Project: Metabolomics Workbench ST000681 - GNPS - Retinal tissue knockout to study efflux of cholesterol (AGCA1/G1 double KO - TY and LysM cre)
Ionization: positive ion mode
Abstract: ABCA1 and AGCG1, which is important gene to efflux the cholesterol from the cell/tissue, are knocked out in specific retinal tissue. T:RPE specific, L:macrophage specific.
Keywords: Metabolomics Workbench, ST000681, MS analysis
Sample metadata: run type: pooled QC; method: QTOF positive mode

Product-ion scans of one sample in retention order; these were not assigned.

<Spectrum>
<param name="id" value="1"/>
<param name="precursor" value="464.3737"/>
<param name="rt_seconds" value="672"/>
<masses>449.3421 445.3676 74.0973 397.3838 464.3764 445.2595 427.3542 417.3719 399.3539</masses>
<heights>100 58 58 47 38 26 6 4 4</heights>
</Spectrum>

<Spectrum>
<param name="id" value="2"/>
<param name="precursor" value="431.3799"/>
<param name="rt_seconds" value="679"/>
<masses>431.3799 380.2797 412.2927 395.2655 166.0961 165.0905 175.1288 203.1243 233.1704 371.1757</masses>
<heights>100 72 62 61 14 12 10 7 6 6</heights>
</Spectrum>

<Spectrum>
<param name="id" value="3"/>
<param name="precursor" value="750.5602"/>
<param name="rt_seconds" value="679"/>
<masses>750.5637 431.3815 431.2585 380.2792 412.2955 395.2658 88.1127 431.2270 166.0935 165.0898</masses>
<heights>100 67 37 22 20 15 11 8 7 4</heights>
</Spectrum>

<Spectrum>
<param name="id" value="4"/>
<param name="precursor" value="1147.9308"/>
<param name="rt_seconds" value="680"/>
<masses>1147.9299 986.9155 687.6296 689.6453 601.5203 979.8098 703.5659 701.5497 631.4668 468.3568</masses>
<heights>100 64 15 15 14 10 8 7 5 4</heights>
</Spectrum>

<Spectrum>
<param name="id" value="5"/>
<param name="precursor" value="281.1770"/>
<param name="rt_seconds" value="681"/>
<masses>151.0280 150.0258 149.0226 207.0912 206.0885 261.1306 121.0285</masses>
<heights>100 82 58 15 7 5 4</heights>
</Spectrum>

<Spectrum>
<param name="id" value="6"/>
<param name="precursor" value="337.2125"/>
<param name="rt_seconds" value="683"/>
<masses>149.0230 59.0627 121.0282</masses>
<heights>100 21 11</heights>
</Spectrum>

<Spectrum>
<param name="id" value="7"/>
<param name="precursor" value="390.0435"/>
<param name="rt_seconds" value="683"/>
<masses>149.0226 384.3364 367.2684 302.1458 384.2979 175.1353 337.2073 384.1483 303.9846 301.1466</masses>
<heights>100 71 62 44 12 11 9 7 5 5</heights>
</Spectrum>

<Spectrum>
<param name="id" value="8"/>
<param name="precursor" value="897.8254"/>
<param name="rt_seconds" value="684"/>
<masses>897.8234 528.3734 391.2849 149.0223 511.3470 279.1635 600.5228 233.1753 167.0349 203.1323</masses>
<heights>100 25 18 13 4 2 2 1 1 1</heights>
</Spectrum>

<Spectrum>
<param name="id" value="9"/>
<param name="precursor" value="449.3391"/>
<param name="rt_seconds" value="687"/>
<masses>59.0623 449.3387 132.1379</masses>
<heights>100 60 14</heights>
</Spectrum>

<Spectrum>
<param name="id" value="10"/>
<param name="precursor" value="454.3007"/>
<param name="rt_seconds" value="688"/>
<masses>301.1411 383.3308 413.2647 454.3041</masses>
<heights>100 16 11 7</heights>
</Spectrum>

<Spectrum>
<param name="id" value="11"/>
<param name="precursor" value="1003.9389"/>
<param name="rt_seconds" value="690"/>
<masses>988.9322 689.6464 603.5369 1003.9251 691.6631 687.6324</masses>
<heights>100 61 36 19 11 8</heights>
</Spectrum>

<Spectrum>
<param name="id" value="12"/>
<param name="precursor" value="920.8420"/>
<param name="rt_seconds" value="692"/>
<masses>699.4921 920.8448 623.5769 601.5172 579.5345 647.5837 303.1455 369.3513 699.6019</masses>
<heights>100 62 53 22 19 13 12 9 5</heights>
</Spectrum>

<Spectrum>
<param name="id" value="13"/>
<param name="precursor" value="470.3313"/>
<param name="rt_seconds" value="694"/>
<masses>366.2643 470.3300 302.1436 279.0956 337.2232 453.3020 349.2337 219.0561 59.0514</masses>
<heights>100 23 22 10 7 6 5 5 4</heights>
</Spectrum>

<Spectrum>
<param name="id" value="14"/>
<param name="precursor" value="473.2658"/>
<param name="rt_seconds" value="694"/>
<masses>366.2639 470.3336 302.1445 59.0620 279.0911 453.3025 413.2572 337.2154 470.2267 453.3223</masses>
<heights>100 41 25 11 9 8 8 6 6 5</heights>
</Spectrum>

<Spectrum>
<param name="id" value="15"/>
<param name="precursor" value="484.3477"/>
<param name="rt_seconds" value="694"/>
<masses>478.3870 366.2648 470.3284 453.3215 302.1393 473.2756</masses>
<heights>100 26 12 5 5 5</heights>
</Spectrum>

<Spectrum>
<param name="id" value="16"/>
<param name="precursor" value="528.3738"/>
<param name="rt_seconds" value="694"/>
<masses>478.3866 366.2650 484.3526 470.3352 528.3767 511.3398 467.3213 484.3340 473.2649 484.3869</masses>
<heights>100 30 11 10 8 7 7 6 6 4</heights>
</Spectrum>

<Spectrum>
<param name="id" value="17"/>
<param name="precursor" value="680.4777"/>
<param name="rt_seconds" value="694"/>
<masses>478.3901 663.4520 366.2630 607.3856 528.3677 484.3488 495.2714 551.3228 470.3341 473.2705</masses>
<heights>100 87 25 22 22 14 12 10 8 7</heights>
</Spectrum>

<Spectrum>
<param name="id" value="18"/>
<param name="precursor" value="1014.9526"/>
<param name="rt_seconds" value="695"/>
<masses>1014.9404 715.6536 717.6716 601.5162 663.4529 478.3875 607.3903 551.3293 680.4802 495.2621</masses>
<heights>100 21 18 17 15 8 5 4 4 3</heights>
</Spectrum>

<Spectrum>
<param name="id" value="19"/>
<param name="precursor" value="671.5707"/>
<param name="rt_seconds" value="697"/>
<masses>671.5721 301.1403 663.4557 579.2900 495.2672 607.3944 579.5337 551.3271 303.2275 439.2042</masses>
<heights>100 69 28 14 12 11 10 9 5 4</heights>
</Spectrum>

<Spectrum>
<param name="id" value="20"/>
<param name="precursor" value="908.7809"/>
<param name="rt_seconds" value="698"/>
<masses>671.5703 908.7810 301.1410 663.4589 579.2955</masses>
<heights>100 61 19 13 7</heights>
</Spectrum>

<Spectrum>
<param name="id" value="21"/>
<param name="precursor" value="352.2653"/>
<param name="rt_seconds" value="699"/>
<masses>74.0973 151.0279 150.0258 149.0227 281.1646 207.0906 206.0873</masses>
<heights>100 35 28 19 10 8 4</heights>
</Spectrum>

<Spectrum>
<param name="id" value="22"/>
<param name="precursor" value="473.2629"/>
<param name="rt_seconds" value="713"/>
<masses>473.2659 317.1168 317.1905 413.2658 59.0628 414.2661 292.9853 301.1391 373.1812 396.9313</masses>
<heights>100 42 21 14 13 4 3 3 3 2</heights>
</Spectrum>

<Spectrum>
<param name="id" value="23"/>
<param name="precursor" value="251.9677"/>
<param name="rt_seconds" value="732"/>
<masses>235.1660 168.1140 210.1599 126.0660 101.0599 169.0962 150.0276 149.0219 179.1042 217.1093</masses>
<heights>100 32 22 19 18 11 10 9 8 8</heights>
</Spectrum>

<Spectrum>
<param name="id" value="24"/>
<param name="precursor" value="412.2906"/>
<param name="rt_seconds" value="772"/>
<masses>369.3509 395.2695 412.2961 147.1196 59.0503 161.1327 149.1331</masses>
<heights>100 20 18 7 6 6 5</heights>
</Spectrum>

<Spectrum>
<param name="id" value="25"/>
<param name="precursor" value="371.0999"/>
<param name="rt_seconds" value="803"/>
<masses>285.0067 355.0795 371.0988 355.0652 352.3739 268.9882 73.0470 354.2409 299.0749 283.0423</masses>
<heights>100 96 95 85 45 38 36 34 31 27</heights>
</Spectrum>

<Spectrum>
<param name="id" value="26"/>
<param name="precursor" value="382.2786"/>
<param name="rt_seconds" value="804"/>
<masses>355.0675 285.0042 268.9817 371.0996 382.2739 303.0227 59.0511 115.0764 285.0168 173.1207</masses>
<heights>100 63 61 33 25 25 23 23 17 15</heights>
</Spectrum>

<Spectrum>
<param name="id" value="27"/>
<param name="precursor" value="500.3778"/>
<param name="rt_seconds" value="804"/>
<masses>500.3833 483.3586 355.0701 285.0085 175.1315 268.9768 59.0535 382.2782 347.2508 117.0904</masses>
<heights>100 72 45 40 38 31 25 24 16 16</heights>
</Spectrum>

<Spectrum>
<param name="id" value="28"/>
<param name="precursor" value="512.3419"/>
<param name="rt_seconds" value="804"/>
<masses>500.3743 483.3538 512.3453 303.0239 175.1317 382.2384 500.3237 157.1223 285.0060 371.0916</masses>
<heights>100 40 38 25 23 18 15 12 11 11</heights>
</Spectrum>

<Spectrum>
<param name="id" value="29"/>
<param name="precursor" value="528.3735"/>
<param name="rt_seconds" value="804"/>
<masses>500.3828 512.3394 233.1739 373.0857 483.3454 528.3687 285.0089 355.0637 483.3680 175.1346</masses>
<heights>100 53 35 29 28 21 20 20 19 19</heights>
</Spectrum>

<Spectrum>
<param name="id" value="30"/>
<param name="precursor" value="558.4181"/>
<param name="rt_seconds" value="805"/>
<masses>528.3669 500.3823 558.4197 512.3447 175.1297 483.3355 233.1672 483.3631 303.0200 511.3403</masses>
<heights>100 64 41 29 24 21 18 18 17 15</heights>
</Spectrum>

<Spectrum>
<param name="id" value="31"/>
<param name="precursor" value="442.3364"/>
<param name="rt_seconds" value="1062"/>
<masses>442.3383 425.3145 175.1334 59.0512 233.1720 341.0910 357.1545 117.0912 291.2223 251.1829</masses>
<heights>100 90 35 26 20 16 11 6 5 5</heights>
</Spectrum>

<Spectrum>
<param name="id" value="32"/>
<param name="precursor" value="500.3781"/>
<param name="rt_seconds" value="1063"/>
<masses>500.3798 483.3570 425.3120 442.3358 175.1319 233.1725 483.3319 291.2198 442.2982 59.0516</masses>
<heights>100 65 61 41 38 22 17 12 11 9</heights>
</Spectrum>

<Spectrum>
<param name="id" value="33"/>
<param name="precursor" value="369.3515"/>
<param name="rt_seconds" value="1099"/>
<masses>149.0236 369.3509 147.1198 161.1312 135.1167 133.1002 205.0886</masses>
<heights>100 53 18 15 12 6 4</heights>
</Spectrum>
